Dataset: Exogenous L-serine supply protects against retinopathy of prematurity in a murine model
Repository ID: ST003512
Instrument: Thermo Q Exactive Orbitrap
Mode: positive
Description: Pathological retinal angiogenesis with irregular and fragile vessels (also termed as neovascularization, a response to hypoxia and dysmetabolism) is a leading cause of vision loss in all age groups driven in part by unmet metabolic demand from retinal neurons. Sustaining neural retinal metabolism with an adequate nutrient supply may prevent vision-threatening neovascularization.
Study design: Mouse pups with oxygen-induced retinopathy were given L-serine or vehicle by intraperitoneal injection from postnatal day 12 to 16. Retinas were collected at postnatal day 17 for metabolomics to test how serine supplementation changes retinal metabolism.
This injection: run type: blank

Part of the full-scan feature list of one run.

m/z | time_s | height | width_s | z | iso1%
274.931 | 984 | 6.7e3 | 48 | - | -
138.105 | 985 | 5.2e4 | 26 | - | -
144.951 | 985 | 2.2e4 | 6 | - | -
96.958 | 985 | 1.8e4 | 115 | - | -
146.948 | 985 | 9.7e3 | 11 | - | -
285.147 | 985 | 8.3e3 | 151 | - | -
316.978 | 987 | 1.7e4 | 55 | - | -
161.184 | 987 | 1.2e4 | 156 | - | -
72.045 | 987 | 6.6e3 | 48 | - | -
158.165 | 988 | 8.3e3 | 69 | - | -
120.095 | 989 | 1.1e4 | 25 | - | -
212.094 | 989 | 8.0e3 | 121 | - | -
213.159 | 989 | 7.6e3 | 316 | - | -
118.032 | 989 | 6.3e3 | 35 | - | -
184.180 | 989 | 6.2e3 | 53 | - | -
217.106 | 994 | 1.1e4 | 493 | - | -
709.789 | 994 | 9.5e3 | 13 | - | -
97.065 | 994 | 8.0e3 | 230 | - | -
158.117 | 994 | 7.9e3 | 435 | - | -
338.799 | 994 | 7.6e3 | 71 | - | -
199.008 | 995 | 5.1e4 | 426 | - | -
105.954 | 995 | 4.9e4 | 44 | - | -
174.972 | 995 | 4.5e4 | 388 | - | -
262.050 | 995 | 4.4e4 | 25 | - | -
145.013 | 995 | 3.1e4 | 17 | - | -
120.081 | 995 | 1.2e4 | 52 | - | -
225.041 | 995 | 7.8e3 | 85 | - | -
347.144 | 995 | 6.9e3 | 49 | - | -
107.086 | 995 | 6.9e3 | 26 | - | -
258.109 | 995 | 6.5e3 | 29 | - | -
340.864 | 996 | 4.4e4 | 29 | - | -
540.742 | 996 | 1.8e4 | 20 | - | -
258.006 | 996 | 1.3e4 | 22 | - | -
221.897 | 996 | 8.1e3 | 324 | - | -
279.231 | 996 | 6.5e3 | 43 | - | -
110.060 | 996 | 6.5e3 | 36 | - | -
142.086 | 996 | 6.5e3 | 65 | - | -
177.057 | 996 | 6.1e3 | 30 | - | -
200.073 | 996 | 6.0e3 | 30 | - | -
524.768 | 998 | 3.9e4 | 20 | - | -
279.914 | 998 | 3.5e4 | 25 | - | -
307.945 | 998 | 2.1e4 | 29 | - | -
285.963 | 998 | 1.8e4 | 19 | - | -
264.891 | 998 | 1.3e4 | 23 | - | -
535.787 | 998 | 1.2e4 | 15 | - | -
115.087 | 998 | 1.1e4 | 59 | - | -
296.045 | 998 | 1.0e4 | 43 | - | -
562.724 | 998 | 1.0e4 | 22 | - | -
280.859 | 998 | 1.0e4 | 19 | - | -
518.760 | 998 | 7.4e3 | 16 | - | -
287.236 | 998 | 6.2e3 | 74 | - | -
118.123 | 998 | 6.0e3 | 11 | - | -
150.055 | 998 | 5.9e3 | 35 | - | -
144.950 | 999 | 3.1e4 | 34 | - | -
319.879 | 999 | 2.7e4 | 26 | - | -
546.750 | 999 | 1.8e4 | 25 | - | -
267.034 | 999 | 1.4e4 | 37 | - | -
776.738 | 999 | 1.3e4 | 8 | - | -
359.945 | 999 | 1.1e4 | 25 | - | -
781.692 | 999 | 1.1e4 | 11 | - | -
437.923 | 999 | 8.3e3 | 25 | - | -
258.929 | 999 | 8.0e3 | 19 | - | -
112.095 | 999 | 6.9e3 | 250 | - | -
252.996 | 999 | 6.7e3 | 34 | - | -
259.122 | 999 | 6.6e3 | 192 | - | -
502.786 | 1000 | 3.1e4 | 16 | - | -
360.905 | 1000 | 3.0e4 | 20 | - | -
754.755 | 1000 | 1.9e4 | 8 | - | -
244.190 | 1000 | 8.2e3 | 443 | - | -
364.901 | 1000 | 8.0e3 | 25 | - | -
204.086 | 1000 | 7.8e3 | 16 | - | -
74.109 | 1000 | 7.3e3 | 11 | - | -
100.040 | 1000 | 7.0e3 | 23 | - | -
112.039 | 1000 | 6.7e3 | 160 | - | -
192.032 | 1000 | 6.1e3 | 22 | - | -
166.086 | 1002 | 1.0e4 | 80 | - | -
535.777 | 1002 | 7.1e3 | 12 | - | -
195.087 | 1002 | 7.0e3 | 29 | - | -
224.048 | 1002 | 6.9e3 | 66 | - | -
279.101 | 1002 | 6.1e3 | 36 | - | -
212.164 | 1003 | 6.2e3 | 25 | - | -
199.985 | 1004 | 1.2e4 | 200 | - | -
159.047 | 1004 | 7.7e3 | 26 | - | -
131.118 | 1006 | 3.4e4 | 23 | - | -
130.050 | 1006 | 2.1e4 | 37 | - | -
191.073 | 1006 | 8.7e3 | 96 | - | -
322.825 | 1007 | 3.0e4 | 53 | - | -
356.838 | 1007 | 1.2e4 | 27 | - | -
190.126 | 1007 | 1.0e4 | 41 | - | -
169.133 | 1007 | 6.9e3 | 135 | - | -
187.143 | 1007 | 6.8e3 | 47 | - | -
316.817 | 1008 | 1.2e4 | 33 | - | -
138.055 | 1008 | 1.1e4 | 25 | - | -
78.985 | 1008 | 8.5e3 | 26 | - | -
378.820 | 1008 | 7.9e3 | 37 | - | -
328.833 | 1008 | 7.7e3 | 66 | - | -
420.318 | 1008 | 7.1e3 | 45 | - | -
111.117 | 1008 | 7.0e3 | 71 | - | -
152.107 | 1008 | 6.5e3 | 25 | - | -
221.854 | 1008 | 5.9e3 | 95 | - | -
